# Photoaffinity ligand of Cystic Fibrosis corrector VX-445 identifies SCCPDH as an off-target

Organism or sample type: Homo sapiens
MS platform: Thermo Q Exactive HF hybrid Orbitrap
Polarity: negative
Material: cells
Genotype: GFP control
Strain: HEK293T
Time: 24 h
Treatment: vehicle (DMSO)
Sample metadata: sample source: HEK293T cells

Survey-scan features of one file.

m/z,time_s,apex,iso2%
579.108,257,2.6e5,-
196.811,257,1.5e5,-
581.104,257,7.7e4,-
199.810,257,3.6e4,-
197.800,257,2.5e4,-
197.813,257,7.4e4,-
213.889,257,7.2e4,-
575.119,257,3.3e4,-
132.867,257,1.9e5,-
181.837,257,1.5e5,-
200.805,257,9.7e4,-
197.803,257,8.5e4,-
215.886,257,5.1e4,-
183.834,257,4.2e4,-
364.996,257,3.6e4,-
162.834,257,3.5e4,-
149.045,257,3.3e4,-
129.866,257,2.5e4,-
203.844,257,2.4e4,-
127.869,258,1.9e5,-
160.061,258,1.8e5,-
179.840,258,1.4e5,-
209.833,258,1.1e5,-
580.111,258,6.3e4,-
161.849,258,3.6e4,-
116.003,258,1.3e5,-
162.836,258,7.9e4,-
118.000,258,6.5e4,-
168.077,258,4.9e4,-
197.038,258,4.1e4,-
163.846,258,3.7e4,-
270.065,258,2.1e5,-
139.019,258,1.5e5,-
215.868,258,4.9e4,-
199.035,258,4.3e4,-
280.070,258,3.3e4,-
150.886,258,3.3e4,-
333.091,258,2.7e4,-
217.865,258,2.7e4,-
297.869,258,4.0e4,-
278.073,258,3.1e4,-
116.003,259,1.3e5,-
306.041,259,8.1e4,-
431.016,259,3.2e4,-
297.065,259,2.8e4,-
191.075,259,1.2e5,-
303.050,259,1.2e5,38
197.802,259,5.8e4,-
317.006,259,5.2e4,-
399.009,259,3.5e4,-
152.883,259,3.5e4,-
261.892,259,3.1e4,-
299.866,259,2.9e4,-
168.835,259,4.9e4,-
162.834,259,4.5e4,-
152.871,259,2.6e4,-
253.827,260,1.4e5,-
310.039,260,7.5e4,-
203.798,260,7.4e4,-
220.987,260,5.4e4,-
260.816,260,5.2e4,-
352.105,260,4.9e4,-
201.040,260,4.3e4,-
405.017,260,3.7e4,-
445.032,260,3.5e4,-
123.901,260,2.8e4,-
335.796,260,2.7e4,-
332.997,260,2.4e4,-
134.864,260,2.0e5,-
136.862,260,1.0e5,-
197.811,260,8.9e4,-
195.814,260,8.3e4,-
172.842,260,6.1e4,-
150.041,260,4.6e4,-
381.019,260,4.2e4,-
334.997,260,3.6e4,-
257.005,260,3.0e4,-
257.825,260,3.0e4,-
363.028,260,2.9e4,-
244.985,260,2.6e4,-
166.832,260,2.4e5,-
165.836,260,6.1e4,-
288.908,260,2.4e4,-
217.012,260,2.4e4,-
138.859,260,2.4e4,-
94.925,261,2.7e5,-
351.102,261,2.3e5,-
134.865,261,1.3e5,-
170.833,261,8.0e4,-
389.076,261,3.7e4,-
226.048,261,5.2e4,-
249.019,261,3.8e4,-
169.833,261,3.6e4,-
281.025,261,2.9e4,-
346.056,261,2.8e4,-
229.134,261,1.6e5,-
78.959,261,1.1e5,-
387.079,261,9.8e4,-
210.931,261,6.5e4,-
137.873,261,3.9e4,-
167.836,261,3.6e4,-
331.022,261,3.0e4,-
286.996,261,2.8e4,-
153.000,261,2.7e4,-
163.839,262,2.1e5,-
102.056,262,8.3e4,-
210.930,262,5.5e4,-
211.874,262,3.6e4,-
273.124,262,2.6e4,-
136.862,262,1.0e5,-
285.000,262,5.6e4,-
252.994,262,5.4e4,-
197.802,262,3.9e4,-
174.953,262,3.7e4,-
191.069,262,3.0e4,-
413.025,262,2.6e4,-
267.010,262,5.5e4,-
236.929,262,4.2e4,-
128.034,262,4.0e4,-
168.836,263,6.6e4,-
286.912,263,3.6e4,-
154.868,263,3.3e4,-
92.928,263,2.6e5,-
208.934,263,1.8e5,-
323.107,263,6.6e4,-
367.003,263,3.7e4,-
154.947,263,3.4e4,-
136.861,263,2.9e4,-
695.333,263,2.8e4,-
134.894,263,2.8e5,-
418.996,263,2.4e4,-
156.865,263,2.4e4,-
174.946,263,6.6e4,-
160.837,263,6.0e4,-
195.805,263,2.7e4,-
209.934,264,3.0e4,-
349.013,264,4.5e4,-
837.342,264,3.0e4,-
187.072,264,6.6e4,-
357.068,264,4.0e4,-
330.919,264,3.4e4,-
210.931,265,5.9e4,-
226.968,265,2.9e4,-
92.928,265,2.5e5,-
213.879,265,3.4e4,-
943.016,265,3.6e4,-
524.299,265,5.7e4,-
847.352,265,2.6e4,-
848.017,266,2.4e4,-
872.677,266,2.4e4,-
172.957,266,5.7e4,-
135.894,266,4.0e4,-
194.905,266,2.7e4,-
838.007,266,4.9e4,-
840.004,266,2.6e4,-
89.970,266,2.5e4,-
155.865,267,1.5e5,-
317.830,267,4.6e4,-
267.848,267,4.1e4,-
92.928,267,2.3e5,-
221.842,267,1.4e5,-
136.891,267,9.7e4,-
265.851,267,3.6e4,-
117.018,267,3.4e4,-
115.920,267,2.6e4,-
126.880,267,2.6e4,-
153.868,268,2.4e5,-
836.677,268,3.0e4,-
694.002,268,2.7e4,-
946.011,268,2.7e4,-
142.972,268,4.2e4,-
836.011,268,3.4e4,-
87.973,268,4.4e4,-
838.674,268,3.4e4,-
315.833,268,5.9e4,-
344.677,268,3.3e4,-
100.933,269,6.8e4,-
160.837,269,5.7e4,-
304.707,269,4.6e4,-
157.862,269,4.3e4,-
197.802,269,3.2e4,-
210.931,269,4.7e4,-
140.975,269,3.7e4,-
178.858,269,2.4e4,-
166.017,269,1.5e5,-
173.842,269,2.6e4,-
180.859,269,2.5e4,-
128.891,269,2.5e4,-
139.870,269,2.5e4,-
358.995,269,2.4e4,-
161.842,270,2.7e5,-
193.813,270,7.6e4,-
340.683,270,7.1e4,-
191.816,270,6.6e4,-
342.680,270,6.0e4,-
147.029,270,2.4e5,-
136.862,270,9.5e4,-
82.954,270,5.2e4,-
338.686,270,4.4e4,-
122.886,270,2.4e4,-
235.003,270,5.5e4,-
167.001,270,4.7e4,-
215.032,270,3.1e4,-
254.990,270,2.4e4,-
256.822,271,1.3e5,101
213.871,271,2.6e4,-
321.018,271,2.4e4,-
219.845,271,1.9e5,-
129.018,271,5.2e4,-
299.016,271,4.1e4,-
197.802,271,3.6e4,-
202.997,271,3.6e4,-
167.836,271,3.2e4,-
449.006,271,3.1e4,-
302.991,271,2.5e4,-
283.005,271,2.5e4,-
78.959,271,1.3e5,-
261.813,271,8.8e4,-
185.006,271,3.1e4,-
170.829,271,2.7e4,-
197.802,271,6.3e4,-
172.829,271,5.6e4,-
195.805,271,4.5e4,-
134.943,271,3.9e4,-
188.981,271,2.9e4,-
166.836,272,2.5e5,-
159.844,272,1.9e5,-
261.892,272,3.9e4,-
84.951,272,3.2e4,-
168.831,272,1.5e5,-
132.945,272,1.2e5,-
200.805,272,1.1e5,-
174.839,272,6.2e4,-
299.866,272,4.7e4,-
223.900,272,5.3e4,-
209.833,273,8.8e4,-
96.922,273,8.4e4,-
199.035,273,6.3e4,-
597.305,273,3.7e4,-
256.994,273,3.7e4,-
199.810,273,3.5e4,-
152.002,273,2.9e4,-
297.869,273,2.8e4,-
254.997,273,2.5e4,-
128.997,273,2.5e4,-
116.003,273,1.7e5,-
70.946,273,9.6e4,-
72.943,273,6.8e4,-
195.816,273,6.4e4,-
118.000,273,1.3e5,-
152.883,273,5.7e4,-
150.886,273,4.6e4,-
215.868,273,4.5e4,-
278.073,273,2.8e4,-
127.869,273,1.7e5,-
221.902,273,1.1e5,-
161.849,273,4.7e4,-
215.886,273,4.1e4,-
163.846,273,3.9e4,-
130.888,273,2.8e4,-
181.837,274,1.5e5,-
179.840,274,1.4e5,-
209.833,274,1.3e5,-
283.068,274,7.8e4,-
183.834,274,5.6e4,-
197.038,274,4.9e4,-
177.912,274,4.2e4,-
268.801,274,2.8e4,-
129.866,274,2.8e4,-
203.799,274,8.9e4,-
195.805,274,5.0e4,-
280.070,274,4.7e4,-
154.928,274,4.0e4,-
124.991,274,3.8e4,-
217.865,274,2.7e4,-
160.838,274,2.6e4,-
203.844,274,2.5e4,-
213.889,274,4.5e4,-
300.991,274,2.4e4,-
441.681,275,2.8e4,-
439.684,275,3.6e4,-
443.678,275,2.4e4,-
162.842,275,1.8e5,-
195.806,275,2.9e4,-
112.985,276,2.5e5,-
315.833,277,4.4e4,-
317.830,277,3.0e4,-
146.938,278,3.5e4,-
102.956,278,3.2e4,-
164.839,278,2.6e4,-
246.015,278,6.3e4,-
112.985,279,2.8e5,-
267.997,279,5.1e4,-
106.040,279,5.0e4,-
350.895,279,3.6e4,-
115.003,279,1.7e5,-
348.898,279,4.0e4,-
189.858,279,4.0e4,-
128.034,280,1.3e5,-
399.102,280,2.7e4,-
144.066,280,6.9e4,-
421.084,280,2.9e4,-
170.045,281,4.3e4,-
172.962,281,3.3e4,-
115.003,281,2.5e5,-
210.038,281,4.1e4,-
71.014,281,2.7e4,-
600.324,282,5.8e4,-
182.990,282,2.8e4,-
599.321,283,1.9e5,-
597.305,285,4.5e4,-
271.062,286,1.3e5,-
94.995,286,4.2e4,-
128.996,286,2.7e4,-
266.057,287,2.5e4,-
204.085,287,5.0e4,-
208.934,287,2.4e4,-
264.060,288,6.0e4,-
142.050,288,4.1e4,-
435.192,288,8.8e4,-
413.210,288,5.5e4,-
189.033,288,2.4e4,-
323.013,288,5.1e4,-
383.015,288,3.2e4,-
188.998,289,3.0e4,-
286.996,289,2.7e4,-
117.018,289,2.4e4,-
187.941,289,9.3e4,-
146.045,289,6.4e4,-
285.000,289,4.8e4,-
271.070,289,4.5e4,-
317.007,289,4.5e4,-
410.191,289,3.0e4,-
185.006,289,2.9e4,-
436.196,289,2.5e4,-
142.992,289,2.5e4,-
207.104,289,1.5e5,-
341.004,289,4.4e4,-
148.032,289,4.3e4,-
129.019,289,1.4e5,-
116.050,289,6.6e4,-
571.289,289,6.3e4,-
432.173,289,5.2e4,-
381.019,289,2.9e4,-
433.011,289,2.9e4,-
132.867,290,2.2e5,-
186.998,290,2.8e4,-
144.991,290,5.1e4,-
235.003,290,5.0e4,-
259.001,290,4.9e4,-
273.017,290,4.2e4,-
136.964,290,2.9e4,-
455.013,290,2.9e4,-
154.992,290,2.7e4,-
205.095,290,2.6e4,-
274.089,290,1.6e5,-
299.016,290,4.0e4,-
82.954,290,3.5e4,-
116.995,290,3.2e4,-
399.010,290,3.2e4,-
194.988,290,3.1e4,-
401.005,290,3.0e4,-
337.029,290,3.0e4,-
103.040,290,2.5e4,-
94.995,290,4.7e4,-
409.217,290,4.5e4,-
351.005,290,4.3e4,-
229.048,290,2.8e4,-
469.029,290,2.4e4,-
92.996,291,1.2e5,-
267.010,291,5.4e4,-
241.010,291,4.6e4,-
355.020,291,4.3e4,-
276.991,291,2.9e4,-
415.021,291,2.7e4,-
132.867,291,2.5e5,-
101.024,291,9.6e4,-
152.996,291,4.1e4,-
209.004,291,4.0e4,-
128.996,291,3.1e4,-
333.018,291,3.0e4,-
162.998,291,2.8e4,-
249.019,291,2.7e4,-
331.022,291,2.6e4,-
181.991,291,1.0e5,-
301.012,291,2.9e4,-
174.128,291,2.4e4,-
226.994,291,4.3e4,-
393.035,291,4.2e4,-
78.959,291,2.4e4,-
349.013,292,3.7e4,-
413.025,292,2.6e4,-
154.088,292,1.4e5,-
352.185,292,4.8e4,-
176.997,292,3.9e4,-
465.018,292,3.0e4,-
241.112,292,2.7e4,-
180.989,292,2.5e4,-
359.055,292,1.6e5,-
232.059,292,7.4e4,-
